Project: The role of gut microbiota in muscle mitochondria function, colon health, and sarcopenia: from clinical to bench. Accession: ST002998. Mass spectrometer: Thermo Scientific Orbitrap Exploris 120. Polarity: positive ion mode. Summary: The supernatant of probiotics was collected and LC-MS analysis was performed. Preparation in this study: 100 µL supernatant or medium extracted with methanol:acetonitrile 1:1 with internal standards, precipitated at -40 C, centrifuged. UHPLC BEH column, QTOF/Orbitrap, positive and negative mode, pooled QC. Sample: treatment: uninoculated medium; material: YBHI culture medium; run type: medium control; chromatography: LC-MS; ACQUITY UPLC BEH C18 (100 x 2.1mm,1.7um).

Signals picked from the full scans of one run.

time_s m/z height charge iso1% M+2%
200 329.2 2.5e6 1 18 -
200 646.4 2.4e6 - - -
200 241.1 1.6e6 - - -
200 373.3 1.5e6 - - -
200 423.2 1.0e6 - - -
200 653.4 1.0e6 - - -
200 240.1 8.9e5 - - -
200 710.4 8.3e5 - - -
200 194.1 7.8e5 - - -
200 316.1 7.7e5 - - -
200 1036.6 7.5e5 - - -
200 691.3 7.2e5 - - -
200 560.3 6.4e5 - - -
200 291.1 6.3e5 - - -
200 453.2 6.3e5 - - -
200 417.2 5.7e5 - - -
200 318.2 4.6e5 - - -
200 465.2 4.3e5 - - -
200 1044.6 4.1e5 - - -
200 1045.1 3.9e5 - - -
200 478.2 3.8e5 - - -
200 577.3 3.7e5 - - -
200 223.1 3.3e5 - - -
200 868.4 3.1e5 - - -
200 243.1 3.1e5 - - -
200 593.3 2.7e5 - - -
200 188.1 3.1e6 - - -
200 143.1 2.8e6 1 12 -
200 280.1 1.6e6 - - -
200 239.1 1.3e6 - - -
200 216.1 1.3e6 - - -
200 644.3 1.2e6 - - -
200 829.4 1.1e6 - - -
200 195.1 1.0e6 - - -
200 128.1 6.8e5 - - -
200 190.1 5.2e5 - - -
200 157.1 4.8e5 - - -
200 337.2 4.7e5 - - -
200 342.2 4.0e5 - - -
200 124.1 3.2e5 - - -
201 286.2 1.1e6 - - -
201 213.1 6.7e5 - - -
201 278.1 6.0e5 - - -
201 426.2 5.5e5 - - -
201 283.1 4.6e5 - - -
202 545.3 3.7e6 - - -
202 645.3 3.2e6 - - -
202 81.2 3.1e6 - - -
202 253.1 2.0e6 - - -
202 408.2 2.0e6 - - -
202 698.3 1.9e6 - - -
202 619.3 1.8e6 - - -
202 559.3 1.8e6 - - -
202 711.4 1.7e6 1 44 -
202 189.1 1.6e6 - - -
202 756.4 1.5e6 1 54 -
202 229.2 1.3e6 - - -
202 547.2 1.3e6 1 24 -
202 81.3 1.3e6 - - -
202 738.4 1.2e6 1 44 -
202 711.9 1.2e6 - - -
202 237.1 1.1e6 - - -
202 768.3 1.0e6 1 49 -
202 626.3 9.2e5 - - -
202 456.3 8.6e5 - - -
202 1036.1 8.5e5 - - -
202 612.3 8.2e5 1 28 -
202 534.3 6.9e5 - - -
202 383.2 6.3e5 - - -
202 461.3 4.1e5 - - -
202 663.3 3.6e5 - - -
202 430.3 3.1e5 - - -
202 772.4 2.8e5 - - -
202 509.2 2.7e5 - - -
202 494.3 2.4e5 - - -
202 211.1 2.4e5 - - -
202 489.2 2.3e5 - - -
202 701.3 2.2e5 - - -
202 244.1 1.9e6 - - -
202 752.9 1.4e6 1 41 -
202 405.2 1.3e6 - - -
202 300.2 5.6e5 - - -
202 212.1 4.1e5 - - -
202 368.2 3.1e5 - - -
202 521.3 2.2e5 - - -
203 821.4 3.9e6 1 43 12
203 320.2 2.8e6 - - -
203 752.3 2.8e6 1 49 -
203 667.3 2.1e6 - - -
203 774.9 1.9e6 1 36 -
203 191.0 1.9e6 - - -
203 775.4 1.7e6 - - -
203 372.2 1.6e6 - - -
203 323.2 1.2e6 - - -
203 382.2 8.5e5 - - -
203 257.1 6.9e5 - - -
203 541.2 6.6e5 - - -
203 365.2 6.4e5 - - -
203 235.0 6.2e5 - - -
203 175.1 4.3e5 - - -
203 273.1 4.1e5 - - -
203 275.0 3.9e5 - - -
203 488.3 3.8e5 - - -
203 142.1 3.7e5 - - -
203 443.2 3.1e5 - - -
204 865.4 2.1e6 - - -
204 776.3 1.8e6 1 38 -
204 887.4 1.5e6 - - -
204 316.9 8.8e5 - - -
204 416.1 5.4e5 - - -
204 1001.5 3.2e5 - - -
204 798.3 1.9e6 - - -
204 495.1 3.3e5 - - -
205 819.1 3.6e6 - - -
205 638.0 3.0e6 - - -
205 106.0 2.4e6 - - -
205 734.5 2.4e6 - - -
205 602.1 2.3e6 - - -
205 553.5 2.2e6 - - -
205 389.1 2.1e6 - - -
205 583.0 1.9e6 - - -
205 594.5 1.7e6 - - -
205 635.5 1.5e6 - - -
205 693.5 1.5e6 - - -
205 756.0 1.4e6 - - -
205 684.1 1.4e6 - - -
205 221.1 1.3e6 - - -
205 592.0 1.1e6 - - -
205 228.0 8.6e5 - - -
205 722.5 7.4e5 - - -
205 553.1 7.2e5 - - -
205 177.1 4.9e5 - - -
205 608.0 4.4e5 - - -
206 705.5 3.8e6 - - -
206 541.5 3.5e6 - - -
206 664.5 3.3e6 1 12 -
206 802.0 3.3e6 - - -
206 828.5 3.1e6 - - -
206 857.5 3.0e6 - - -
206 746.5 2.9e6 - - -
206 787.5 2.7e6 - - -
206 937.0 2.6e6 - - -
206 855.0 2.5e6 - - -
206 720.0 2.5e6 - - -
206 816.5 2.3e6 - - -
206 869.5 2.3e6 - - -
206 775.5 2.2e6 1 25 -
206 884.0 2.2e6 - - -
206 758.5 2.1e6 - - -
206 1036.1 2.0e6 1 44 -
206 910.5 2.0e6 - - -
206 966.0 1.9e6 - - -
206 717.5 1.8e6 - - -
206 799.5 1.8e6 - - -
206 747.0 1.5e6 - - -
206 665.0 1.5e6 - - -
206 840.5 1.4e6 - - -
206 750.3 1.4e6 - - -
206 884.5 1.2e6 - - -
206 911.0 1.1e6 - - -
206 937.5 1.1e6 - - -
206 391.0 1.0e6 - - -
206 759.0 1.0e6 - - -
206 1060.0 9.4e5 - - -
206 837.9 9.2e5 - - -
206 972.9 8.9e5 - - -
206 878.9 8.7e5 - - -
206 831.5 8.7e5 - - -
206 735.0 8.7e5 - - -
206 1072.0 7.4e5 - - -
206 797.4 7.2e5 - - -
206 653.0 6.1e5 - - -
206 952.0 5.9e5 - - -
206 1115.6 3.9e5 - - -
206 603.9 3.3e5 - - -
207 773.0 3.7e6 - - -
207 1089.0 3.4e6 - - -
207 580.0 3.1e6 - - -
207 706.4 3.0e6 1 35 -
207 744.0 3.0e6 1 17 -
207 644.9 2.8e6 - - -
207 568.5 2.7e6 - - -
207 978.0 2.5e6 - - -
207 662.0 2.3e6 - - -
207 691.5 2.3e6 - - -
207 843.5 2.3e6 - - -
207 814.5 2.2e6 - - -
207 527.5 2.2e6 - - -
207 609.5 2.2e6 - - -
207 802.5 2.1e6 - - -
207 855.5 2.1e6 - - -
207 732.5 2.1e6 - - -
207 728.4 2.1e6 - - -
207 638.5 2.1e6 - - -
207 826.0 2.0e6 - - -
207 773.5 1.9e6 - - -
207 808.9 1.9e6 1 26 -
207 75.4 1.9e6 - - -
207 1031.0 1.9e6 - - -
207 473.0 1.8e6 - - -
207 684.4 1.7e6 - - -
207 908.0 1.6e6 - - -
207 761.5 1.5e6 - - -
207 579.0 1.4e6 - - -
207 679.5 1.4e6 - - -
207 498.0 1.4e6 - - -
207 744.5 1.4e6 - - -
207 674.0 1.3e6 - - -
207 829.0 1.3e6 - - -
207 796.9 1.2e6 - - -
207 826.5 1.2e6 - - -
207 1113.0 1.2e6 - - -
207 890.9 1.1e6 - - -
207 800.0 1.1e6 - - -
207 966.5 1.1e6 - - -
207 145.0 1.0e6 - - -
207 84.6 1.0e6 - - -
207 1007.5 1.0e6 - - -
207 685.1 9.5e5 - - -
207 624.0 9.4e5 - - -
207 978.5 8.8e5 - - -
207 925.5 8.8e5 - - -
207 990.0 8.5e5 - - -
207 767.1 8.2e5 - - -
207 632.9 8.0e5 - - -
207 1002.0 8.0e5 - - -
207 920.0 7.3e5 - - -
207 908.5 7.0e5 - - -
207 93.7 7.0e5 - - -
207 1019.5 6.7e5 - - -
207 661.0 6.4e5 - - -
207 879.4 5.5e5 - - -
207 78.1 5.2e5 - - -
208 176.0 3.5e6 - - -
208 820.1 3.3e6 - - -
208 597.5 2.5e6 - - -
208 154.1 2.1e6 - - -
208 650.5 2.0e6 - - -
208 786.4 1.9e6 - - -
208 556.5 1.8e6 - - -
208 902.1 1.8e6 - - -
208 720.5 1.7e6 - - -
208 763.9 1.4e6 1 35 -
208 896.5 1.2e6 - - -
208 715.0 1.1e6 - - -
208 785.5 1.0e6 - - -
208 764.4 1.0e6 - - -
208 984.1 9.1e5 - - -
208 136.0 8.7e5 - - -
208 749.5 6.0e5 - - -
208 949.5 6.0e5 - - -
208 838.4 5.2e5 - - -
208 726.9 2.2e6 - - -
208 268.0 2.0e6 - - -
208 74.1 1.8e6 - - -
208 480.9 1.7e6 - - -
208 387.1 1.6e6 - - -
208 286.0 1.6e6 - - -
208 703.5 1.4e6 - - -
208 633.1 1.4e6 - - -
208 580.5 1.4e6 - - -
208 415.0 1.4e6 - - -
208 775.4 1.3e6 - - -
208 285.0 1.3e6 - - -
208 102.1 1.2e6 - - -
208 662.5 1.1e6 - - -
208 803.0 1.1e6 - - -
208 639.0 1.1e6 - - -
208 721.0 7.9e5 - - -
208 550.9 7.6e5 - - -
208 715.5 6.9e5 - - -
208 753.4 6.3e5 - - -
208 633.4 6.2e5 - - -
208 467.1 6.2e5 - - -
208 242.0 5.1e5 - - -
208 620.0 4.3e5 - - -
208 920.5 3.6e5 - - -
209 240.1 2.2e6 - - -
209 562.9 1.8e6 - - -
209 218.1 1.4e6 - - -
209 798.3 6.6e5 - - -
209 750.9 3.0e5 - - -
210 333.0 2.1e6 - - -
210 394.2 1.8e6 - - -
210 398.9 1.4e6 - - -
210 177.0 1.1e6 - - -
210 416.1 1.1e6 - - -
210 386.2 1.1e6 - - -
210 316.9 9.4e5 - - -
210 438.1 5.6e5 - - -
210 483.2 5.4e5 - - -
210 392.0 4.6e5 - - -
210 1104.6 4.4e5 - - -
210 571.2 4.3e5 - - -
210 586.9 3.5e5 - - -
210 398.2 3.3e5 - - -
210 310.0 3.1e5 - - -
210 668.9 3.0e5 - - -
210 378.1 2.3e5 - - -
210 125.0 2.5e6 - - -
210 200.1 2.3e6 - - -
210 250.9 2.2e6 - - -
210 372.2 1.5e6 - - -
210 252.1 1.5e6 - - -
210 474.3 7.6e5 - - -
210 219.1 5.9e5 - - -
211 389.2 2.3e6 1 20 -
211 346.2 1.8e6 - - -
211 368.2 1.2e6 - - -
211 449.3 8.2e5 - - -
211 380.1 7.3e5 - - -
211 558.3 6.9e5 - - -
211 1137.1 2.9e5 - - -
212 514.3 3.3e6 1 26 -
212 562.3 2.1e6 1 32 -
212 536.3 1.8e6 - - -
212 265.1 1.8e6 - - -
212 327.1 1.7e6 - - -
212 220.1 1.4e6 - - -
212 584.2 1.3e6 - - -
212 712.3 1.3e6 1 36 16
212 358.2 1.2e6 - - -
212 747.3 6.6e5 - - -
212 953.0 4.1e5 - - -
212 103.0 3.9e5 - - -
212 425.2 3.6e5 - - -
212 590.3 3.2e5 - - -
212 197.1 2.9e6 - - -
212 417.1 2.8e6 1 19 -
212 463.3 2.5e6 1 29 -
212 249.1 2.2e6 - - -
212 1052.5 2.0e6 1 48 -
212 546.3 1.8e6 - - -
212 340.1 1.4e6 - - -
212 198.1 1.3e6 1 22 -
212 352.2 1.0e6 - - -
212 393.2 9.6e5 - - -
212 269.1 9.0e5 - - -
212 203.1 8.9e5 - - -
212 568.2 8.7e5 - - -
212 1074.5 7.8e5 - - -
212 316.2 7.2e5 - - -
212 525.2 6.6e5 - - -
212 439.1 5.7e5 - - -
212 643.8 4.1e5 - - -
212 648.3 4.1e5 - - -
212 982.0 4.0e5 - - -
212 953.5 3.8e5 - - -
212 850.4 3.1e5 - - -
212 1087.5 2.4e5 - - -
213 256.1 3.7e6 - - -
213 226.1 2.7e6 - - -
213 204.1 2.3e6 - - -
213 175.1 2.2e6 - - -
213 354.2 1.8e6 - - -
213 537.8 1.1e6 - - -
213 1077.1 9.3e5 1 40 -
213 971.0 7.6e5 1 53 -
213 300.2 7.0e5 - - -
213 181.1 5.9e5 - - -
213 717.3 5.2e5 1 48 -
213 112.1 3.2e5 - - -
213 676.8 2.8e5 - - -
213 739.3 2.5e5 - - -
213 739.4 2.2e5 - - -
214 1066.1 2.5e6 1 31 -
214 1065.6 2.3e6 1 58 -
214 430.2 2.2e6 1 23 -
214 359.2 1.8e6 - - -
214 1055.1 1.6e6 - - -
214 144.1 1.1e6 - - -
214 436.2 1.1e6 - - -
214 971.5 9.5e5 - - -
214 662.3 8.9e5 1 34 -
214 1076.6 8.0e5 1 74 -
214 497.3 7.7e5 - - -
214 549.2 7.5e5 - - -
214 527.2 6.6e5 - - -
214 299.1 5.3e5 - - -
214 535.2 4.5e5 - - -
214 652.3 4.3e5 - - -
214 83.1 3.7e5 - - -
214 1119.5 3.4e5 1 71 -
214 667.8 3.4e5 - - -
214 684.3 2.8e5 - - -
214 1161.6 2.8e5 - - -
214 576.3 2.7e5 - - -
214 158.1 2.4e5 - - -
214 292.2 2.7e6 - - -
214 583.3 2.7e6 - - -
214 847.9 2.6e6 1 44 -
214 836.9 2.5e6 1 45 -
214 848.4 2.4e6 - - -
214 837.4 2.1e6 1 28 -
214 826.0 1.9e6 1 45 -
214 826.5 1.8e6 1 26 -
214 603.3 1.5e6 - - -
214 314.1 1.2e6 - - -
214 1054.6 1.2e6 1 87 -
214 859.4 1.0e6 1 28 -
